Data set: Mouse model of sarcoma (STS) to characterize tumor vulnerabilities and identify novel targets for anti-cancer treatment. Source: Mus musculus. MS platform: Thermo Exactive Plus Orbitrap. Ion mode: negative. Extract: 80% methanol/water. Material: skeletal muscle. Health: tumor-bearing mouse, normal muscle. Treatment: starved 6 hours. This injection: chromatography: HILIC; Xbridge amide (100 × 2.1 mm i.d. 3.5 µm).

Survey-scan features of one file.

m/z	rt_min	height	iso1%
478.974	9.35	1.5e5	-
528.967	9.35	1.3e5	-
676.968	9.35	1.2e5	-
635.965	9.35	1.2e5	-
985.015	9.35	1.2e5	-
155.033	9.35	1.2e5	-
879.050	9.35	1.1e5	-
627.979	9.35	1.1e5	-
895.023	9.35	1.0e5	-
675.027	9.35	9.8e4	-
655.961	9.35	9.6e4	-
594.962	9.35	9.6e4	-
684.954	9.35	8.6e4	-
701.027	9.35	8.5e4	-
950.935	9.35	7.9e4	-
717.969	9.35	7.9e4	-
736.927	9.35	7.4e4	-
910.996	9.35	7.2e4	-
495.007	9.35	7.1e4	-
600.971	9.35	6.9e4	-
725.956	9.35	6.4e4	-
724.988	9.35	5.9e4	-
623.984	9.35	5.7e4	-
116.973	9.35	4.3e4	-
606.971	9.35	4.1e4	-
529.037	9.35	4.0e4	-
247.985	9.37	3.0e5	-
762.966	9.37	2.6e5	24
778.997	9.37	2.0e5	33
619.022	9.37	1.5e5	-
141.006	9.37	1.4e5	-
447.035	9.37	1.2e5	-
720.954	9.37	1.1e5	55
370.973	9.37	1.1e5	-
638.950	9.37	1.1e5	62
463.012	9.37	1.0e5	-
884.962	9.37	9.5e4	-
586.976	9.37	9.4e4	-
647.943	9.37	9.2e4	-
709.982	9.37	9.1e4	-
861.000	9.37	8.9e4	-
818.932	9.37	8.5e4	-
668.979	9.37	8.1e4	-
545.972	9.37	8.1e4	-
982.938	9.37	6.2e4	-
405.025	9.37	5.6e4	-
902.931	9.37	4.7e4	-
688.977	9.37	4.7e4	-
387.006	9.39	2.3e5	-
140.961	9.39	1.6e5	-
550.951	9.39	1.4e5	-
560.978	9.39	1.3e5	-
248.986	9.39	1.1e5	-
802.958	9.39	9.5e4	-
642.982	9.39	8.3e4	-
141.073	9.39	8.2e4	-
344.994	9.39	6.5e4	-
633.017	9.39	6.5e4	-
740.962	9.39	6.3e4	-
518.967	9.39	5.7e4	-
285.026	9.39	5.0e4	-
331.000	9.41	2.9e5	-
396.972	9.41	2.0e5	-
183.005	9.41	1.6e5	-
469.009	9.41	1.5e5	-
413.005	9.41	1.2e5	-
248.997	9.41	1.2e5	-
340.990	9.41	1.0e5	-
171.028	9.41	7.2e4	-
436.965	9.41	6.8e4	-
486.974	9.41	5.9e4	-
140.980	9.41	5.1e4	-
422.994	9.41	5.1e4	-
590.946	9.41	5.0e4	-
366.034	9.41	3.5e4	-
206.011	9.41	3.4e4	-
119.017	9.43	3.0e5	-
236.065	9.43	2.9e5	-
299.007	9.43	2.7e5	12
516.952	9.43	2.6e5	13
338.999	9.43	1.1e5	-
164.978	9.43	1.0e5	-
654.924	9.43	8.5e4	-
258.047	9.43	8.3e4	-
321.119	9.43	7.9e4	-
201.021	9.43	6.4e4	-
212.065	9.43	5.7e4	-
143.992	9.43	4.5e4	-
508.941	9.43	4.3e4	-
716.931	9.43	3.1e4	-
320.974	9.43	2.8e4	-
222.999	9.43	2.5e4	-
283.029	9.45	3.0e5	21
260.976	9.45	2.5e5	-
200.955	9.45	2.3e5	-
314.969	9.45	1.7e5	-
232.966	9.45	1.7e5	-
258.987	9.45	9.6e4	-
225.099	9.45	9.2e4	-
323.021	9.45	8.5e4	-
421.002	9.45	8.3e4	-
304.940	9.45	6.4e4	-
354.962	9.45	5.7e4	-
426.938	9.45	5.2e4	-
410.965	9.45	4.8e4	-
183.014	9.45	4.7e4	-
548.899	9.45	4.0e4	-
141.031	9.45	3.6e4	-
268.942	9.45	3.1e4	-
385.955	9.45	3.1e4	-
344.936	9.45	2.8e4	-
492.909	9.45	2.4e4	-
451.025	9.45	2.1e4	-
368.920	9.47	1.6e5	-
322.968	9.47	5.1e4	-
341.026	9.47	3.0e4	-
580.906	9.47	3.0e4	-
155.002	9.47	2.6e4	-
360.972	9.47	2.4e4	-
498.902	9.47	2.0e4	-
166.994	9.49	7.1e4	-
280.969	9.49	5.4e4	-
306.990	9.49	3.5e4	-
156.954	9.49	2.4e4	-
238.958	9.49	2.4e4	-
378.946	9.49	1.2e4	-
182.989	9.51	1.6e5	-
272.958	9.51	7.1e4	-
196.994	9.51	5.7e4	-
248.940	9.51	5.3e4	-
408.912	9.51	5.1e4	-
376.907	9.51	4.8e4	-
190.955	9.51	4.6e4	-
174.954	9.51	4.2e4	-
466.897	9.51	3.6e4	-
404.971	9.51	3.5e4	-
458.910	9.51	3.4e4	-
338.930	9.51	3.1e4	-
402.917	9.51	2.9e4	-
160.962	9.51	2.7e4	-
137.036	9.51	2.5e4	-
101.002	9.51	2.3e4	-
370.936	9.51	2.2e4	-
362.960	9.51	1.9e4	-
314.906	9.51	1.6e4	-
276.950	9.51	1.4e4	-
324.023	9.51	1.3e4	-
281.005	9.51	1.2e4	-
188.939	9.53	3.2e5	-
172.958	9.53	2.7e5	-
286.917	9.53	2.1e5	6
228.932	9.53	1.8e5	-
154.947	9.53	1.4e5	-
162.960	9.53	1.4e5	-
198.966	9.53	1.3e5	-
278.929	9.53	1.2e5	-
241.018	9.53	8.6e4	10
326.909	9.53	8.0e4	-
240.947	9.53	7.6e4	-
294.904	9.53	6.1e4	-
448.005	9.53	4.9e4	-
369.022	9.53	4.8e4	-
384.894	9.53	4.1e4	-
177.983	9.53	4.1e4	-
224.916	9.53	4.0e4	-
114.936	9.53	3.3e4	-
296.943	9.53	3.1e4	-
392.881	9.53	3.0e4	-
173.957	9.53	2.9e4	-
256.927	9.53	2.9e4	-
222.943	9.53	2.8e4	-
202.120	9.53	2.6e4	-
474.884	9.53	2.6e4	-
256.921	9.53	2.5e4	-
303.951	9.53	2.5e4	-
288.932	9.53	2.5e4	-
280.928	9.53	2.4e4	-
362.931	9.53	2.1e4	-
138.999	9.53	1.9e4	-
325.018	9.53	1.9e4	-
164.956	9.53	1.9e4	-
424.886	9.53	1.6e4	-
506.889	9.53	1.6e4	-
354.904	9.53	1.5e4	-
274.021	9.53	1.2e4	-
482.871	9.53	1.2e4	-
256.996	9.55	1.2e5	-
176.044	9.55	8.5e4	-
206.950	9.55	7.4e4	-
318.922	9.55	6.3e4	-
334.897	9.55	3.0e4	-
350.871	9.55	2.8e4	-
216.976	9.55	2.7e4	-
354.973	9.55	2.3e4	-
206.929	9.55	2.1e4	-
118.952	9.55	1.8e4	-
240.118	9.55	1.6e4	-
264.979	9.55	1.6e4	-
408.855	9.55	1.6e4	-
432.874	9.55	1.6e4	-
